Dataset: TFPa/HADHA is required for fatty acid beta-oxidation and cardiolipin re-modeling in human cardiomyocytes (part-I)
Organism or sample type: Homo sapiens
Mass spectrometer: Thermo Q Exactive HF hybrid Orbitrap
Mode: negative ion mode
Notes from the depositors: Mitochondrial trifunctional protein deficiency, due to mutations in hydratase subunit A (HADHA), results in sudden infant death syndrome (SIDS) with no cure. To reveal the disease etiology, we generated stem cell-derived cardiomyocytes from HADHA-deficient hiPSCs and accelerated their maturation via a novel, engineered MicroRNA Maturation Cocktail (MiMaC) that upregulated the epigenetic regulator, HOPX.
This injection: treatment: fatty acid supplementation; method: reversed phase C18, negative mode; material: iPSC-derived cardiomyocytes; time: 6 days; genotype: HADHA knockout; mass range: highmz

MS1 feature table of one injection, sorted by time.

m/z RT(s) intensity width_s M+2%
1524.002 479 2.9e4 6 -
1262.325 479 1.9e4 3 -
1521.891 480 2.1e4 2 -
1263.325 480 1.9e4 3 44
1603.915 480 1.9e4 4 -
1499.915 481 1.2e5 3 -
1525.891 481 4.4e4 4 -
1522.896 481 2.2e4 3 -
1515.893 481 2.1e4 2 -
1657.942 481 1.8e4 1 -
1631.944 481 1.8e4 4 -
1439.896 481 7.4e4 4 -
1581.926 481 7.3e4 4 43
1480.906 481 5.5e4 5 47
1557.871 481 3.8e4 3 -
1492.002 481 3.4e4 5 -
1543.962 481 3.3e4 5 -
1533.834 481 2.5e4 3 80
1649.912 481 2.2e4 3 -
1587.868 481 2.0e4 3 -
1498.871 481 1.9e4 2 -
1611.866 481 1.9e4 3 -
1434.888 481 1.8e4 3 -
1597.897 481 1.8e4 2 -
1485.907 481 6.5e4 5 -
1567.905 481 4.6e4 3 -
1395.731 481 2.6e4 1 -
1679.965 482 2.2e4 3 -
1433.883 482 2.1e4 2 -
1653.945 482 2.0e4 1 -
1639.891 482 2.6e4 5 -
1487.904 482 2.6e4 2 -
1562.843 482 1.8e4 2 -
1536.932 482 2.6e4 5 -
1663.922 482 2.4e4 5 -
1667.900 483 2.6e4 2 -
1706.909 483 1.7e4 2 -
1577.939 483 1.2e5 4 -
1515.929 483 7.3e4 5 -
1560.850 483 4.5e4 6 -
1610.899 483 4.4e4 1 -
1633.912 483 4.1e4 3 -
1598.941 483 3.3e4 4 -
1643.935 483 3.2e4 3 -
1660.925 483 3.0e4 3 -
1637.893 483 2.9e4 3 -
1533.919 483 2.6e4 2 -
1655.902 483 2.2e4 5 -
1279.996 483 1.9e4 1 -
1490.922 483 1.8e4 2 -
1476.980 483 8.4e4 4 -
1580.928 483 6.0e4 4 -
1589.890 483 3.8e4 2 -
1635.899 483 3.2e4 3 -
1631.924 483 3.2e4 2 -
1678.942 483 2.1e4 2 -
1618.930 483 2.1e4 3 -
1574.897 483 2.0e4 2 -
1543.855 483 2.0e4 1 -
1674.922 483 1.8e4 2 -
1564.890 483 2.2e4 1 -
1604.942 483 5.7e4 3 -
1516.931 483 5.7e4 4 -
1472.183 483 4.7e4 2 -
1623.905 483 4.7e4 3 -
1615.899 483 3.3e4 2 -
1626.903 483 2.9e4 2 -
1599.937 483 2.6e4 4 -
1691.897 483 2.2e4 2 -
1641.876 483 2.1e4 4 -
1458.932 483 2.1e4 1 -
1428.417 483 1.8e4 2 -
1579.924 484 1.3e5 4 -
1561.935 484 7.7e4 4 -
1571.946 484 5.9e4 4 -
1676.926 484 5.8e4 4 -
1658.958 484 5.5e4 4 -
1627.891 484 4.8e4 2 -
1471.747 484 4.7e4 4 -
1539.894 484 4.1e4 2 -
1638.900 484 3.6e4 3 -
1534.918 484 3.5e4 3 -
1669.905 484 3.4e4 2 -
1222.912 484 2.7e4 3 -
1496.873 484 2.7e4 1 -
1592.922 484 2.6e4 2 -
1572.922 484 3.3e4 5 -
1479.439 484 2.3e4 1 -
1661.907 484 4.1e4 3 -
1406.924 484 2.9e4 3 -
1586.870 485 5.8e4 4 -
1466.433 485 5.6e4 1 -
1524.883 485 5.0e4 3 -
1651.945 485 4.8e4 1 -
1558.943 485 3.3e4 3 -
1443.721 485 3.2e4 3 -
1573.906 485 3.1e4 4 -
1540.896 485 2.8e4 3 -
1593.922 485 1.3e5 4 62
1583.890 485 1.1e5 3 77
1610.917 485 9.8e4 2 -
1547.915 485 9.7e4 3 -
1441.424 485 8.1e4 3 -
1422.216 485 7.7e4 4 -
1657.951 485 7.3e4 1 -
1562.943 485 7.0e4 3 -
1483.921 485 6.5e4 3 -
1675.920 485 6.4e4 2 -
1421.683 485 6.3e4 4 -
1510.928 485 6.0e4 1 -
1422.275 485 5.6e4 2 -
1665.899 485 5.2e4 2 -
1630.919 485 4.4e4 1 -
1544.868 485 4.3e4 2 -
1537.896 485 4.2e4 1 -
1617.910 485 4.1e4 2 -
1683.922 485 4.0e4 2 -
1689.937 485 3.8e4 2 -
1379.991 485 3.3e4 1 -
1634.910 485 3.3e4 5 -
1637.907 485 2.0e4 2 -
1569.945 485 1.2e5 4 -
1541.905 485 8.2e4 4 -
1559.855 485 4.7e4 6 -
1624.910 485 4.0e4 2 -
1591.915 485 3.6e4 2 -
1532.922 485 2.8e4 1 -
1479.982 486 3.1e4 6 -
1573.920 486 3.5e4 2 -
1383.936 486 2.9e4 1 -
1556.933 487 8.7e4 3 -
1611.913 487 6.3e4 1 -
1609.911 487 6.2e4 1 -
1635.954 487 9.0e4 2 -
1563.899 487 8.8e4 2 -
1522.880 487 7.7e4 2 -
1476.424 488 8.5e4 3 -
1391.897 488 7.1e4 4 -
1470.455 488 6.5e4 3 -
1463.254 488 8.8e4 4 -
1614.918 489 7.1e4 1 -
1565.901 489 6.7e4 2 -
1488.925 489 5.7e4 7 -
1458.957 489 3.0e4 2 -
1476.918 489 7.7e4 3 -
1464.271 489 7.6e4 2 -
1382.919 489 1.1e5 2 -
1450.760 489 1.1e5 2 -
1447.630 489 1.1e5 3 -
1518.784 489 9.5e4 2 -
1383.855 489 8.0e4 1 -
1621.949 489 7.7e4 5 -
1459.449 490 9.0e4 3 -
1530.951 490 1.1e5 3 -
1517.705 490 1.1e5 2 -
1564.901 490 8.3e4 6 -
1540.951 490 7.4e4 2 -
1383.942 491 8.3e4 4 -
1476.423 491 5.7e4 2 -
1460.460 491 5.4e4 2 -
1596.974 491 7.1e4 3 -
1441.986 491 6.7e4 2 -
1470.454 491 6.5e4 2 -
1763.228 491 6.2e4 2 -
1614.913 491 8.7e4 3 -
1606.921 491 5.7e4 2 -
1522.881 491 5.2e4 3 -
1510.942 491 5.3e4 3 -
1567.922 492 1.3e5 3 -
1569.882 492 6.1e4 5 -
1384.940 492 5.7e4 2 -
1560.910 492 3.7e4 2 -
1223.908 492 3.5e4 1 -
1433.938 492 5.9e4 3 -
1613.919 492 9.2e4 3 -
1595.978 492 8.5e4 7 -
1649.913 492 5.3e4 3 -
1715.945 492 5.3e4 2 -
1603.890 492 3.9e4 2 -
1695.910 492 3.8e4 2 -
1585.860 492 3.4e4 2 -
1379.988 492 3.1e4 2 -
1622.955 492 2.6e4 1 -
1574.938 493 1.1e5 4 -
1609.906 493 1.0e5 3 84
1612.880 493 9.6e4 4 -
1586.867 493 5.3e4 1 56
1638.923 493 5.3e4 3 -
1631.909 493 5.0e4 3 -
1651.915 493 4.8e4 2 -
1521.881 493 4.6e4 1 -
1702.946 493 4.3e4 2 -
1710.933 493 3.9e4 2 -
1691.917 493 2.6e4 2 -
1431.934 493 9.6e4 5 -
1479.972 493 3.9e4 2 -
1434.944 493 1.8e4 2 -
1576.915 493 5.1e4 7 -
1480.448 493 4.6e4 3 -
1719.918 493 2.9e4 1 -
1589.908 494 4.1e4 2 -
1731.921 494 2.1e4 4 -
1591.895 494 2.1e4 2 -
1611.886 494 4.8e4 6 -
1490.973 494 3.4e4 4 -
1369.914 494 2.8e4 3 -
1718.923 495 3.1e4 2 -
1319.903 495 3.0e4 3 -
1740.922 495 1.8e4 6 -
1573.950 495 1.4e5 6 -
1557.925 495 1.0e5 5 -
1473.759 495 8.9e4 4 -
1661.983 495 7.3e4 4 -
1560.964 495 5.6e4 5 -
1663.948 495 4.5e4 4 -
1417.913 495 4.3e4 5 -
1493.451 495 4.3e4 1 -
1621.992 495 4.2e4 4 -
1489.972 495 4.1e4 4 -
1658.919 495 4.1e4 2 -
1597.896 495 3.9e4 6 -
1679.950 495 3.4e4 3 -
1678.923 495 2.9e4 2 -
1694.902 495 2.7e4 1 -
1745.942 495 2.4e4 1 -
1469.000 495 9.4e4 6 -
1645.952 495 9.0e4 4 -
1513.938 495 6.4e4 5 -
1615.909 495 4.8e4 5 -
1675.941 495 4.1e4 4 -
1602.952 495 4.1e4 5 -
1648.960 495 2.3e4 1 -
1765.931 495 2.0e4 2 -
1464.967 495 1.7e4 2 -
1713.927 495 2.6e4 4 -
1604.933 496 1.8e4 3 -
1345.918 496 1.0e5 6 -
1646.956 496 1.0e5 4 -
1467.994 496 1.0e5 4 -
1599.950 496 8.6e4 6 62
1575.920 496 6.9e4 7 -
1662.949 496 6.7e4 5 -
1593.934 496 6.6e4 5 -
1475.156 496 5.5e4 4 -
1727.961 496 4.5e4 2 59
1622.996 496 4.5e4 4 -
1481.002 496 4.1e4 2 -
1536.954 496 3.9e4 1 -
1744.933 496 3.0e4 3 -
1693.899 496 2.9e4 4 -
1494.457 496 2.8e4 2 -
1720.911 496 2.5e4 2 -
1550.012 496 2.4e4 3 -
1738.919 496 2.3e4 7 -
1497.189 496 2.2e4 5 -
1511.936 496 9.8e4 5 -
1474.202 496 9.6e4 3 -
1653.954 496 9.5e4 6 64
1635.930 496 9.0e4 4 95
1460.958 496 5.8e4 5 -
1657.923 496 4.9e4 6 -
1547.907 496 4.1e4 3 -
1614.890 496 4.0e4 6 -
1681.954 496 3.8e4 4 72
1735.945 496 3.2e4 4 -
1616.921 496 3.2e4 4 -
1367.899 496 2.9e4 4 -
1760.918 496 2.8e4 1 -
1590.921 496 2.7e4 5 95
1320.904 496 2.7e4 2 -
1585.947 496 2.7e4 1 -
1595.899 496 2.5e4 5 -
1696.881 496 2.3e4 4 -
1474.336 496 2.0e4 3 -
1638.905 496 6.0e4 6 -
1677.938 496 4.2e4 3 -
1596.899 496 4.2e4 5 -
1603.940 496 3.1e4 2 -
1666.922 496 2.7e4 1 -
1711.907 496 2.6e4 4 -
1705.908 496 2.5e4 2 -
1688.925 496 1.8e4 1 -
1657.911 497 3.2e4 1 -
1488.356 497 7.8e4 3 -
1474.152 497 4.7e4 2 -
1469.367 497 4.7e4 2 -
1540.954 497 4.1e4 4 -
1347.923 497 3.8e4 5 -
1515.897 497 3.1e4 4 -
1491.352 497 3.1e4 3 -
1741.966 497 2.9e4 6 -
1368.904 497 2.4e4 5 -
1609.936 497 2.0e4 2 -
1745.936 497 2.0e4 2 -
1702.938 497 1.8e4 2 -
1624.920 497 1.8e4 3 -
1691.908 497 1.7e4 1 -
1598.909 498 2.3e4 2 -
1525.918 498 1.8e4 3 -
1697.886 498 1.9e4 3 -
1459.335 498 4.4e4 3 -
1487.357 498 7.6e4 3 -
1486.355 498 5.1e4 3 -
1439.979 498 4.4e4 4 -
1542.928 498 3.7e4 4 -
1541.947 498 3.2e4 4 -
1526.928 498 2.9e4 2 -
1492.351 498 1.9e4 2 -
1494.930 498 1.7e4 3 -
1393.915 499 1.4e5 8 -
1489.355 499 6.6e4 4 -
1494.011 499 3.6e4 3 -
1606.949 499 2.4e4 1 -
1478.894 501 6.5e4 5 41
1374.942 501 5.2e4 7 -
1451.877 501 1.7e4 7 -
1607.963 501 6.2e4 4 -
1545.961 501 4.4e4 6 -
1294.869 501 3.8e4 7 -
1570.921 501 2.6e4 4 -
1680.978 501 2.5e4 2 -
1269.856 501 2.4e4 4 -
1688.942 501 1.9e4 3 67
1630.913 502 2.2e4 4 -
1671.965 502 2.0e4 6 -
1441.910 502 4.9e4 4 -
1590.969 502 3.8e4 4 -
1657.926 502 2.8e4 2 -
1268.854 502 2.4e4 6 -
1481.896 502 2.2e4 2 -
1605.979 502 7.2e4 5 -
1583.943 502 7.2e4 6 -
1544.964 502 4.3e4 4 -
1686.989 502 3.9e4 4 -
1442.914 502 3.9e4 4 -
1589.962 502 3.5e4 3 -
1482.923 502 3.3e4 4 -
1658.925 502 2.3e4 2 -
1672.954 502 2.2e4 4 -
1501.223 502 1.7e4 1 -
1477.890 503 6.6e4 5 -
1629.918 503 3.4e4 2 -
1666.931 503 3.2e4 3 -
1602.926 503 2.7e4 4 -
1713.927 503 2.5e4 3 -
1566.958 503 2.0e4 5 -
1591.964 503 1.8e4 3 -
1622.904 503 1.8e4 1 -
1626.964 503 2.8e4 3 -
1594.936 503 2.3e4 3 -
1656.938 503 2.1e4 2 -
1709.941 503 2.0e4 2 -
1720.910 503 1.8e4 1 -
1722.928 503 1.8e4 1 -
1560.962 503 3.7e4 4 -
1603.983 503 1.1e5 4 -
1563.959 503 9.3e4 4 51
1606.959 503 9.0e4 6 -
1660.975 503 8.3e4 3 -
1478.995 503 7.9e4 5 -
1483.959 503 7.3e4 6 -
1584.956 503 5.8e4 6 -
1646.957 503 5.7e4 4 -
1668.918 503 3.8e4 3 -
1541.930 503 2.5e4 2 -
1480.987 503 2.5e4 3 -
1398.150 503 2.4e4 4 -
1423.700 503 2.3e4 2 -
1623.909 503 2.2e4 3 -
1740.917 503 2.1e4 2 -
1715.936 503 2.0e4 3 -
1320.890 503 2.0e4 3 -
1600.953 504 5.3e4 5 -
1571.955 504 1.3e5 4 -
1604.987 504 9.9e4 4 -
1485.959 504 6.0e4 3 -
1679.966 504 5.8e4 3 -
1338.343 504 4.7e4 3 -
1574.927 504 4.6e4 3 -
1665.936 504 4.6e4 5 -
1677.936 504 4.6e4 4 -
1335.341 504 4.5e4 2 -
1625.925 504 4.3e4 2 -
1667.921 504 4.2e4 4 -
1561.866 504 4.1e4 2 -
1505.012 504 3.7e4 5 -
1351.362 504 3.1e4 3 -
1402.965 504 2.7e4 2 -
1350.358 504 2.1e4 2 -
1591.923 504 3.3e4 2 -
1547.889 504 2.9e4 1 -
1669.921 504 2.9e4 3 -
1653.958 505 5.5e4 5 70
1593.932 505 3.6e4 4 -
1628.924 505 3.2e4 3 -
1541.915 505 2.8e4 2 -
1693.925 505 2.3e4 2 -
1609.958 505 1.3e5 3 39
1508.938 505 1.2e5 4 52
1506.903 505 1.1e5 4 -
